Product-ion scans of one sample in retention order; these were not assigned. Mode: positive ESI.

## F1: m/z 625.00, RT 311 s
201.048 9
226.159 15
279.094 9
331.191 16
365.194 19
481.277 8
597.346 100
598.349 28
611.325 30
612.328 9

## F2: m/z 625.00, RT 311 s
201.048 10
226.160 20
331.191 32
365.194 14
402.191 12
427.267 10
597.346 100
598.349 26
611.325 41
612.329 12

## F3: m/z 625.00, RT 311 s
84.960 18
201.048 20
226.160 38
279.094 20
331.191 67
374.232 38
402.192 23
597.346 100
598.350 25
611.326 64

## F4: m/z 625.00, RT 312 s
201.048 18
226.159 41
279.094 16
331.191 50
374.232 100
375.235 22
387.180 18
402.191 17
597.345 38
611.324 45

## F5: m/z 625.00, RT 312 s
84.960 9
201.047 9
226.159 23
279.094 9
331.192 16
374.233 100
375.235 23
387.180 13
515.210 10
611.324 12

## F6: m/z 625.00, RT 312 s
84.960 8
201.048 7
226.159 20
279.093 8
331.197 9
356.222 8
374.233 100
375.236 24
387.179 10
515.209 12

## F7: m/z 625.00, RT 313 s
84.960 10
201.049 10
226.160 21
238.159 9
356.223 9
374.233 100
375.235 22
387.180 10
515.210 24
541.227 10

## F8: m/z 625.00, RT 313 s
84.960 17
201.048 18
226.160 34
279.094 19
326.176 17
374.233 100
375.236 23
450.244 18
515.210 45
541.227 31

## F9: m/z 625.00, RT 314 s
224.213 33
226.159 54
326.175 40
374.232 79
379.209 31
450.244 64
477.268 50
481.276 31
515.211 62
541.226 100

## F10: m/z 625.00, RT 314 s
84.960 24
224.214 30
226.159 33
279.094 25
450.243 70
450.744 30
477.266 42
541.226 100
542.230 24
555.204 29

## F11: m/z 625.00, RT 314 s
193.050 21
224.213 22
226.159 22
359.204 26
379.209 20
450.244 100
450.745 41
477.266 24
541.227 80
555.206 32

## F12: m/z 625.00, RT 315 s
84.960 17
133.087 22
201.048 17
279.094 19
359.204 40
450.243 100
450.744 43
541.226 45
555.205 21
619.390 16

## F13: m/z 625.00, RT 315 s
133.086 24
184.074 27
226.159 22
279.094 23
331.209 23
359.204 79
450.243 100
450.745 43
541.226 25
619.391 26

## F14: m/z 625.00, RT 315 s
84.960 28
184.074 29
201.048 32
226.159 35
279.093 34
331.209 45
359.204 100
450.244 70
450.744 29
619.389 29

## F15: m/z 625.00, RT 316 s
84.960 39
201.048 39
224.145 38
226.159 50
264.158 35
279.094 38
331.209 80
359.204 100
372.217 91
450.243 43

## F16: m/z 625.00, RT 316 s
84.960 18
201.048 16
226.159 26
279.094 19
331.209 39
359.205 23
372.217 100
373.220 24
427.267 19
541.225 18

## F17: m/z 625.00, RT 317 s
84.960 11
201.048 11
224.144 11
226.159 14
279.093 11
331.209 26
372.217 100
373.220 25
427.267 11
541.226 18

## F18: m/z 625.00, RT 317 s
84.960 10
201.048 11
226.159 15
238.160 9
279.094 12
331.209 27
372.217 100
373.220 22
427.267 8
541.226 24

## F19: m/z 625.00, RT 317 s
84.960 15
201.048 16
226.160 26
238.160 16
279.094 16
331.209 45
372.217 100
373.219 24
541.227 36
555.204 18

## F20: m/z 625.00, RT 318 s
84.961 33
201.049 33
226.160 58
238.159 33
279.095 31
331.210 100
372.217 92
413.180 35
541.227 42
555.205 32

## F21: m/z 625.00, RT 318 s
84.960 27
184.074 21
201.048 27
226.160 60
238.159 38
279.094 27
331.210 100
372.217 31
413.179 33
555.205 22

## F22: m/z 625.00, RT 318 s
84.960 27
201.048 28
210.128 19
226.159 57
238.159 37
279.094 26
331.209 100
413.179 27
418.305 25
619.392 19

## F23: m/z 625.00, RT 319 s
84.960 27
201.048 33
210.129 19
226.159 59
238.160 49
279.094 36
325.126 19
331.209 100
418.306 35
472.257 25

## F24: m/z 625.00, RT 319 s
84.960 30
201.048 32
226.160 59
238.160 49
279.094 30
325.123 23
331.209 100
418.306 28
472.257 50
472.758 21

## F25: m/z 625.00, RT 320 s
84.960 28
201.049 34
226.159 63
238.160 36
279.093 28
325.124 20
331.209 100
472.257 85
472.758 35
481.273 21

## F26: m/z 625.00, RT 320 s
84.960 21
133.086 15
201.048 19
226.160 48
238.160 22
279.094 21
331.208 67
472.257 100
472.759 44
473.260 15

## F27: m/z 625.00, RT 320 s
84.960 14
133.086 12
201.048 16
226.159 27
238.160 15
279.094 15
331.208 42
472.256 100
472.758 44
473.259 14

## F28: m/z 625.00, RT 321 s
84.960 17
201.048 20
226.159 23
238.159 17
279.094 19
300.233 16
318.243 21
331.207 39
472.256 100
472.759 44

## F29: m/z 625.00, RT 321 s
112.112 45
226.160 32
238.159 32
300.232 37
318.243 46
331.205 58
448.306 58
472.256 100
472.758 39
585.252 45

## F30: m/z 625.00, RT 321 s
112.113 74
219.102 36
238.159 45
318.243 43
331.206 48
367.152 52
448.305 100
472.258 49
521.291 37
585.252 81

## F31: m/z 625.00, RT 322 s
112.112 62
127.055 49
219.102 49
226.160 57
238.160 56
367.152 98
373.199 64
448.306 97
521.293 44
585.252 100

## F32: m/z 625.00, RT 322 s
112.112 34
115.054 32
127.054 40
219.101 43
226.159 61
238.159 42
367.152 100
373.199 98
448.306 48
585.251 56

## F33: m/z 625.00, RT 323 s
115.054 17
127.054 20
219.102 27
226.159 46
238.159 19
345.171 22
367.152 79
373.199 100
374.203 22
585.253 18

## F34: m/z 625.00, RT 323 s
115.055 9
127.055 10
219.102 13
226.159 32
321.168 9
345.171 20
367.152 69
368.156 13
373.199 100
374.202 20

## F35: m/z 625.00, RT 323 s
219.102 6
226.159 22
301.144 8
321.168 6
345.171 18
367.152 61
368.156 12
373.199 100
374.202 21
589.319 6

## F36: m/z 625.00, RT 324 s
201.049 6
226.159 14
301.144 12
321.168 5
345.171 15
367.152 54
368.155 11
373.199 100
374.202 21
589.319 7

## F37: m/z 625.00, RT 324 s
201.049 10
226.160 14
301.144 24
345.171 13
367.152 49
368.156 9
373.199 100
374.202 20
403.230 13
589.319 10

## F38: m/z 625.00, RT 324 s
201.049 17
226.160 19
301.145 52
367.152 44
373.199 100
374.203 21
403.231 51
413.179 18
585.252 20
589.319 19

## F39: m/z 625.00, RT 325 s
201.049 25
226.159 23
279.093 25
301.144 51
367.153 21
373.198 58
403.230 100
413.178 25
494.269 40
585.252 34

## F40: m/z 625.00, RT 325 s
201.049 22
226.159 24
301.143 27
373.199 21
403.230 100
404.234 21
494.269 65
494.771 32
501.273 24
585.252 28

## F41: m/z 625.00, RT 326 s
84.960 18
133.087 22
201.048 20
226.160 25
279.093 18
403.230 64
404.239 23
494.269 100
494.771 45
501.279 20

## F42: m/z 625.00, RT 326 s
133.087 18
226.159 22
230.191 16
238.159 19
279.093 15
403.230 30
404.241 22
494.269 100
494.771 44
501.269 24

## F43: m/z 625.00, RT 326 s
84.960 22
201.048 22
226.160 26
230.190 23
238.159 33
247.217 25
404.242 37
494.269 100
494.771 44
501.271 33

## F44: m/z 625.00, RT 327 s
84.960 48
226.159 49
230.191 47
238.160 72
240.175 72
247.218 61
404.243 79
434.327 47
494.269 100
501.266 54

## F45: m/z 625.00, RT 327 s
84.960 45
112.112 44
201.048 46
226.160 43
238.159 62
240.175 100
247.218 45
279.094 46
292.227 41
434.326 59

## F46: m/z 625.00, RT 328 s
84.960 50
201.048 48
222.128 36
226.159 46
228.175 43
238.160 61
240.175 100
279.094 47
292.227 48
434.326 45

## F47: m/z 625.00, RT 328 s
84.960 63
201.048 64
212.144 40
226.159 66
228.174 64
230.191 48
238.159 73
240.174 100
279.093 65
589.318 52

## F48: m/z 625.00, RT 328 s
84.960 45
201.048 53
212.144 30
226.159 56
228.174 46
230.191 32
238.160 53
240.175 65
279.094 49
589.320 100

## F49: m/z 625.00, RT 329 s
84.960 23
173.059 17
201.048 26
226.159 28
228.175 21
238.160 21
240.175 20
279.094 23
589.320 100
590.324 28

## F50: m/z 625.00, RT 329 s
84.960 15
173.060 12
201.048 16
226.160 19
228.175 14
279.093 16
302.213 21
565.319 17
589.320 100
590.323 26

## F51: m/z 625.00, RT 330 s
84.960 17
201.048 17
226.160 21
230.190 16
238.159 16
279.094 17
302.212 29
565.320 22
589.320 100
590.323 29

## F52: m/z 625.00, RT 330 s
84.960 25
226.160 40
238.159 25
279.094 26
302.212 36
365.240 34
516.282 44
565.320 25
589.319 100
590.323 27

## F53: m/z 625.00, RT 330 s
84.960 28
201.048 32
203.107 27
226.159 51
238.160 28
279.095 34
365.241 53
516.282 100
516.784 43
589.318 55

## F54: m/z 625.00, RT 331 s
84.960 18
201.047 18
203.107 21
226.160 34
287.090 21
365.241 31
516.283 100
516.785 47
517.284 17
589.319 24

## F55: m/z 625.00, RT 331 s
201.048 17
203.107 21
226.160 25
279.094 17
287.090 18
365.241 16
516.282 100
516.784 47
517.284 17
589.319 32

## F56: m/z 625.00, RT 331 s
84.960 22
115.055 23
201.048 22
226.160 25
279.094 23
291.204 25
516.283 100
516.784 47
589.320 92
590.322 25

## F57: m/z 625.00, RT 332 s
84.960 18
115.054 17
201.047 19
279.094 20
291.205 29
352.210 16
516.282 41
516.784 26
589.320 100
590.322 27

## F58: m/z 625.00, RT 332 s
84.960 21
115.055 17
201.047 21
226.160 16
230.191 17
279.094 23
291.204 33
516.282 21
589.320 100
590.323 28

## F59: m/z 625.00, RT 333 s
84.960 33
201.048 36
226.159 25
230.192 25
279.094 35
291.204 28
475.253 26
503.299 36
589.319 100
590.322 26

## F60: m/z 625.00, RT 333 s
84.960 48
201.048 52
226.159 45
228.175 42
238.159 36
279.094 58
447.256 98
475.252 38
503.298 63
589.318 100

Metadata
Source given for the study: cover crops
Preparation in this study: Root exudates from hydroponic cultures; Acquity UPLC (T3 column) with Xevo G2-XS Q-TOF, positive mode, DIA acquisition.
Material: root exudate
Setting: hydroponic
Method: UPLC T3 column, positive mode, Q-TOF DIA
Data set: CoverCrop RootExudates LCMS/MS DIA
Tags: cover crops, root exudates
